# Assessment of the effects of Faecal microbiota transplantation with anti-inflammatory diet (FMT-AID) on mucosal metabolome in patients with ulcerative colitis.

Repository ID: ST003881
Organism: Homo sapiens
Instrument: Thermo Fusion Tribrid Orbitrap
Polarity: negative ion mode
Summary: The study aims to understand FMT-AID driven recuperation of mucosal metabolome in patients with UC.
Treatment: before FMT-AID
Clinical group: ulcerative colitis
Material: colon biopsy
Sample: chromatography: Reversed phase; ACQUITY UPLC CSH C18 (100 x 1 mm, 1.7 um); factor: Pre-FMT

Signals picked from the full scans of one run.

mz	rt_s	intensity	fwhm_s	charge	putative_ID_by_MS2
91.0035	15	2.1e6	23	-
116.9284	17	1.6e6	32	-
162.8389	19	5.3e5	14	-
91.0035	25	2.2e6	14	-
158.9784	27	8.6e5	5	1
275.9063	29	2.8e5	7	-
158.9785	31	7.9e6	5	1
174.9561	31	3.4e6	7	1
272.9594	31	3.2e6	7	-
288.9369	31	1.6e6	7	-
130.9835	31	9.4e5	7	1
115.9206	31	6.3e5	9	-
148.9497	31	4.2e5	5	-
304.9094	31	3.2e5	5	-
175.9686	31	3.1e5	5	-
226.9662	32	2.8e6	7	1
294.9538	32	1.2e6	7	1
128.9594	32	1.1e6	7	-
378.9159	32	1.0e6	9	-
310.9285	32	7.4e5	5	-
362.9416	32	7.4e5	5	-
242.9437	32	5.3e5	7	-
394.8903	34	7.0e5	7	-
242.9406	34	2.7e5	7	-
112.9855	36	1.5e7	7	1
128.9595	36	7.6e6	7	1
264.9349	36	4.1e6	7	-
280.9089	36	3.3e6	7	-
348.8965	36	3.2e6	7	-
248.9608	36	2.7e6	7	-
364.8705	36	2.3e6	7	-
332.9226	36	2.1e6	7	-
432.8581	36	1.9e6	7	-
416.8842	36	1.7e6	7	-
180.9731	36	1.6e6	7	-
500.8458	36	1.5e6	7	-
516.8196	36	1.5e6	7	-
196.9471	36	1.4e6	7	-
296.8829	36	1.4e6	7	-
484.8718	36	1.1e6	7	-
448.8321	36	1.1e6	7	-
584.8073	36	9.2e5	7	-
316.9485	36	8.6e5	12	-
400.9102	36	7.6e5	7	-
568.8332	36	7.6e5	7	-
600.7813	36	7.1e5	7	-
380.8445	36	6.9e5	7	-
366.8686	36	5.3e5	7	-
282.9070	36	4.8e5	7	-
350.8947	36	4.5e5	7	-
212.9211	36	4.3e5	7	-
266.9330	36	3.0e5	7	-
298.8810	36	2.7e5	7	-
173.1044	38	1.4e6	5	-	C6H14N4O2 [M-H]-
222.0499	38	3.0e5	7	-
225.0618	39	1.3e7	5	1
104.0352	39	3.3e6	5	-	C3H7NO3 [M-H]-
207.9993	39	2.2e6	7	-
154.0621	39	2.0e6	7	1
223.9734	39	1.2e6	7	-
275.9566	39	3.2e5	9	-
128.0344	39	2.7e5	7	-
124.0073	41	6.3e7	7	1	C2H7NO3S [M-H]-
145.0621	41	1.5e7	7	-
140.0117	41	8.4e6	7	1
271.0044	41	2.4e6	5	-
228.0644	41	2.3e6	7	-	C6H15NO6P-
286.9784	41	2.0e6	5	-
131.0462	41	1.9e6	7	-
179.0561	41	1.8e6	12	1
307.0739	41	1.5e6	5	-
281.0313	41	1.1e6	7	-	C4H15N2O8P2-
302.9829	41	1.0e6	7	-
168.0430	41	1.0e6	7	-	C4H11NO4P-
214.0487	41	1.0e6	7	-
265.0269	41	9.9e5	5	-
304.0712	41	9.5e5	5	-
127.0512	41	8.6e5	5	-
323.0783	41	6.9e5	5	-
320.0756	41	5.8e5	7	-
79.9572	41	4.2e5	5	-
125.0064	41	3.7e5	7	-
108.0124	41	2.7e5	7	-
147.0487	43	8.3e6	8	1
249.0218	43	3.0e6	10	-	C4H13N2O6S2-
102.0560	43	2.6e6	6	-
293.0429	43	1.4e6	7	1
309.0168	43	1.3e6	5	-
315.0814	43	1.2e6	5	-
146.0432	43	8.8e5	7	-
232.0614	43	8.6e5	5	-
331.0553	43	8.3e5	6	-
309.0472	43	8.0e5	5	-
301.0657	43	7.3e5	6	-
146.0503	43	5.4e5	6	-
214.0335	43	5.1e5	8	-
279.0271	43	4.9e5	7	-
174.0883	43	4.2e5	6	-
144.0476	43	4.1e5	5	-
295.0012	43	3.7e5	7	-
168.0278	43	2.6e5	6	-
124.0102	43	2.6e5	6	-
132.0301	45	4.2e7	6	1
218.0313	45	3.8e7	6	-
219.0276	45	3.1e7	6	1
263.0347	45	1.9e7	6	1
217.0350	45	1.8e7	6	-
261.0421	45	1.7e7	6	-
128.0352	45	1.2e7	6	1
205.0140	45	9.3e6	10	1
204.0177	45	6.7e6	10	-
260.0458	45	5.8e6	6	-
305.0491	45	5.6e6	6	-
105.0171	45	5.1e6	6	1
216.0386	45	4.5e6	6	-
307.0418	45	4.5e6	6	-
174.0241	45	3.6e6	6	-
175.0205	45	3.5e6	6	-
177.0190	45	2.7e6	6	-
293.0668	45	2.3e6	6	-
104.0208	45	2.2e6	6	-
88.0403	45	2.0e6	8	-
151.0225	45	2.0e6	6	-
176.0226	45	1.9e6	6	-
292.0704	45	1.6e6	6	-
172.0422	45	1.5e6	6	-
203.0213	45	1.5e6	10	-
248.0248	45	1.5e6	8	-
159.0084	45	1.3e6	10	-
173.0277	45	1.2e6	8	-
337.0739	45	1.1e6	6	-
336.0775	45	1.1e6	6	-
131.0136	45	1.0e6	5	-
150.0261	45	1.0e6	6	-
158.0119	45	9.5e5	6	-
146.0493	45	9.3e5	6	-
220.0347	45	8.0e5	5	-
130.0172	45	7.6e5	5	-
146.0487	45	7.2e5	6	-
115.0036	45	7.0e5	10	-
146.0422	45	7.0e5	8	-
203.0156	45	6.7e5	6	-
202.0192	45	6.3e5	6	-
303.0564	45	5.7e5	5	-
247.0285	45	4.7e5	8	-
192.0343	45	4.4e5	8	-
317.0397	45	3.9e5	6	-
147.0425	45	3.5e5	6	-
114.0196	45	3.5e5	10	-
291.0739	45	3.4e5	6	-
103.0244	45	2.8e5	6	-
488.1629	46	1.6e6	6	-
205.0510	46	1.5e6	8	-
130.0622	46	1.4e6	5	-
204.0542	46	1.1e6	6	-
474.1471	46	8.8e5	5	-
445.0538	46	8.3e5	8	-
466.1243	46	7.9e5	8	-
248.0615	46	4.9e5	6	-
249.0583	46	4.1e5	6	-
263.0557	46	3.5e5	6	-
367.1364	46	2.8e5	6	-
533.1065	46	2.6e5	6	-
132.0133	48	2.2e7	5	-
96.9695	48	2.7e6	5	-
195.0511	48	2.2e6	8	1
387.1150	48	1.9e6	6	1
237.0402	48	1.2e6	6	-
650.2162	48	8.6e5	5	-
203.0674	48	8.2e5	8	1
160.0614	48	7.2e5	5	-
275.0734	48	6.8e5	5	-
274.0771	48	6.4e5	5	-
628.1777	48	6.2e5	5	-
341.1095	48	5.8e5	6	-
260.0891	48	5.4e5	10	-
233.0781	48	3.9e5	10	-
247.0575	48	3.4e5	8	-
290.0998	48	3.0e5	8	-
549.1682	49	5.0e6	6	1
425.0814	49	3.4e6	6	1
135.0298	49	3.2e6	8	1
274.1049	49	3.1e6	8	1	C10H16N3O6-
181.0717	49	2.2e6	6	-
601.1400	49	2.0e6	8	1
439.0865	49	1.2e6	6	1	C12H24O15P-
229.9895	49	1.0e6	5	-	C4H9NO6PS-
244.0230	49	9.7e5	8	-	C5H11NO8P-
711.2216	49	8.9e5	6	-
322.0451	49	8.5e5	10	1
165.0404	49	7.5e5	10	-
763.1933	49	7.3e5	7	1
209.0667	49	5.2e5	6	-
384.0378	49	4.5e5	10	-
368.0598	49	3.9e5	8	-
221.9844	49	3.7e5	10	-
140.9765	49	3.4e5	12	-
261.0730	49	3.3e5	8	-
249.0405	49	3.0e5	6	-
277.0333	49	2.8e5	8	-
132.0126	51	4.7e6	5	-
171.0429	51	1.7e6	9	-
372.0820	51	6.4e5	9	1
173.0400	51	5.7e5	7	-
377.0863	51	5.5e5	9	-
523.0586	51	4.7e5	7	-
160.9354	51	4.4e5	15	-
237.9889	51	4.3e5	12	-
256.0599	51	4.0e5	7	-
215.0329	53	8.8e5	9	-
539.1396	53	6.6e5	9	1
129.0193	53	6.4e5	24	1
140.9938	53	5.1e5	7	-
217.0301	53	2.6e5	10	-
191.0199	55	1.7e6	30	1	C6H7O7-
267.0725	55	1.0e6	14	1
147.0298	55	9.2e5	25	1
142.9751	55	7.1e5	28	-
420.0224	55	2.9e5	9	-
197.8080	56	2.5e7	14	-
195.8113	56	2.1e7	14	-
96.9694	56	1.4e7	14	-	H2O4P-
308.0993	56	2.2e6	19	1	C11H18NO9-
226.9967	56	1.3e6	11	1
209.0304	56	7.4e5	23	1	C6H9O8-
253.0504	56	4.6e5	28	-
194.9382	56	2.7e5	32	-
133.0139	58	9.2e5	9	-
288.9973	58	5.1e5	21	-	C6H10O11P-
216.9286	58	4.7e5	36	-
451.0505	58	3.2e5	23	1
175.0249	60	6.2e5	9	-
307.0078	60	4.9e5	23	1
314.9060	60	4.5e5	30	-
412.8832	60	3.1e5	27	-
568.1298	60	2.7e5	21	1
176.9360	62	4.8e6	30	-
132.9464	62	2.9e6	12	-
260.0262	62	2.1e6	41	-
289.0336	62	1.9e6	42	1	C7H14O10P-
406.0764	62	7.0e5	21	-
333.0599	62	6.5e5	32	1	C9H18O11P-
476.9592	62	4.4e5	32	1
469.0610	62	3.2e5	27	1
275.0890	63	5.9e6	9	1	C10H15N2O7-
519.0533	63	4.0e6	32	1
373.0661	63	2.0e6	9	1
535.1194	63	1.1e6	9	1
153.8686	65	3.1e6	32	-
136.8917	65	2.5e6	9	-
155.8657	65	2.1e6	12	-
275.0222	65	1.8e6	7	1
196.8950	65	1.1e6	16	-
257.8118	65	4.2e5	21	-
259.8084	65	4.2e5	21	-
96.9708	65	3.2e5	14	-	H2O4P-
133.0142	67	1.8e7	11	1
357.0000	67	1.3e7	32	1	C6H15O13P2-
96.9695	67	1.3e7	14	-	H2O4P-
194.9468	67	8.4e6	28	-
454.9773	67	2.5e6	27	1
292.9240	67	2.4e6	23	-
78.9589	67	2.2e6	20	-
115.0037	67	1.4e6	14	1
393.0449	67	1.3e6	16	1	C10H18O14P-
387.0107	67	8.1e5	28	-	C7H17O14P2-
230.9914	67	5.8e5	14	-	C4H8O9P-
274.0258	67	4.0e5	11	-
259.0229	69	3.0e7	41	-
134.8946	69	8.4e6	16	-
153.8687	69	3.4e6	7	-
326.9894	69	1.4e6	30	1	C5H13O12P2-
134.9432	69	1.1e6	34	-
135.8947	69	9.6e5	25	1
266.9681	69	8.7e5	30	1	C3H9O10P2-
115.9207	69	7.4e5	23	-
261.0268	69	5.1e5	41	-
617.0307	69	4.7e5	25	1
356.9935	69	4.5e5	25	1
549.0640	69	4.0e5	30	1
154.8687	69	3.8e5	28	-
398.0267	69	3.8e5	32	-
157.8627	69	3.2e5	34	-
100.9336	69	2.7e5	20	-
574.9365	69	2.6e5	28	-
111.0199	71	2.0e6	11	1
420.0224	71	9.8e5	11	1
489.0427	71	7.8e5	34	1
132.9005	71	3.9e5	25	-
209.8085	71	2.8e5	27	-
322.0452	72	1.6e6	11	1
429.0213	72	6.4e5	34	1
178.9516	72	3.7e5	34	-
229.0121	74	3.0e6	46	1	C5H10O8P-
201.8020	74	2.4e6	9	-
231.0320	74	1.7e6	9	-
168.9908	74	9.3e5	44	1
341.0051	74	3.7e5	39	-
230.0356	74	3.4e5	7	-
187.0420	76	2.8e6	9	1
187.0014	76	1.1e6	9	-	C3H8O7P-
186.0457	76	7.4e5	7	-
89.0243	78	1.8e7	11	1
96.9695	78	1.1e7	9	-	H2O4P-
306.0771	78	5.7e6	11	1
404.0542	78	1.4e6	9	1
196.8951	78	1.3e6	18	-
566.1076	78	6.2e5	12	1
115.0208	78	3.7e5	11	-
213.8894	78	2.8e5	12	-
125.0011	78	2.7e5	11	-
197.8080	79	2.8e7	14	-
199.8049	79	1.4e7	18	-
134.8947	79	6.7e6	16	-
116.9285	79	1.9e6	21	-
80.9746	79	1.7e6	48	-
444.0336	79	3.7e5	18	1
154.9282	81	6.2e5	51	-
378.9821	81	5.5e5	39	1
172.8426	83	8.0e5	39	-
174.8397	85	7.7e5	37	-
358.9485	85	4.9e5	34	1
427.0517	85	3.5e5	11	1
89.0243	87	6.3e6	12	-
167.0211	87	3.4e6	11	1	Uric acid, C5H4N4O3 [M-H]-
135.0309	87	2.5e6	9	-	C5H3N4O-
183.0160	87	7.3e5	12	1	C5H3N4O4-
82.9718	87	3.0e5	51	-
197.8031	87	2.8e5	9	-
147.0299	88	9.4e5	16	1	C5H7O5-
316.9816	88	7.1e5	18	1
249.0554	88	3.7e5	16	1
197.0224	88	3.3e5	37	-
135.0311	90	2.1e7	5	1	C5H3N4O-
300.0495	90	1.2e6	48	1
245.0435	90	5.9e5	48	-	C6H14O8P-
110.9852	92	6.7e5	48	-
197.8079	94	3.9e7	14	-
195.8115	94	3.2e7	25	-
199.8047	94	1.9e7	14	-
171.0079	94	2.9e6	12	1
174.0408	94	2.0e6	25	1
199.0374	94	1.4e6	39	-	C5H12O6P-
205.8397	94	1.2e6	14	-
136.0281	94	2.7e5	12	-
116.9285	97	3.2e6	11	-
346.0565	97	2.4e6	32	1	C10H13N5O7P-
92.9279	97	5.8e5	21	-
162.8422	97	5.1e5	21	-
94.9250	97	4.1e5	21	-
197.8036	97	3.0e5	14	-
185.0221	97	2.8e5	39	-	C4H10O6P-
197.8079	99	4.7e7	12	-
195.8116	99	3.9e7	12	-
199.8046	99	2.3e7	12	1
193.8161	99	2.4e6	32	-
128.0352	99	2.4e6	5	-
160.8420	99	1.0e6	30	-
288.1206	99	1.0e6	11	1
198.8080	99	9.6e5	32	1
162.8391	99	8.9e5	34	1
196.8116	99	7.7e5	32	1
203.7989	99	4.0e5	30	-
197.8024	101	3.5e5	27	-
116.9284	106	3.9e6	16	-
164.0120	106	3.8e5	14	1	C5H7ClNO3-
89.0243	108	3.1e6	29	-
209.8338	108	6.7e5	23	-
128.0352	109	1.7e7	12	1
205.8397	109	2.4e6	16	1
185.9940	109	8.5e5	16	1
279.9083	109	4.2e5	18	1
215.8686	109	3.9e5	30	-
226.0124	109	2.7e5	18	-
221.8519	111	7.4e5	9	1
225.0171	111	6.4e5	13	1
214.9883	111	6.1e5	11	1
160.0615	111	4.0e5	18	1	C6H10NO4-
255.8225	113	1.0e6	11	-
128.0352	115	1.6e7	14	-
288.8774	115	2.3e6	11	1
257.8195	115	1.0e6	11	-
292.8714	115	6.6e5	11	-
259.8166	115	3.1e5	11	-
252.9005	115	2.6e5	13	-
196.0228	117	4.7e5	16	1
246.9348	117	3.2e5	7	-
151.0261	118	1.7e7	11	1
115.9207	118	1.1e6	25	-
214.0219	118	4.9e5	9	-
117.9285	118	4.8e5	156	1
227.9607	118	3.3e5	13	-
100.9336	118	3.2e5	25	-
280.0691	118	3.1e5	9	1	C10H10N5O5-
250.9517	118	2.7e5	11	-
116.9284	120	4.4e6	16	-
160.9354	120	6.6e5	91	-
372.1056	122	1.9e6	9	1
180.0666	122	1.4e6	13	-
395.0965	122	5.6e5	9	1
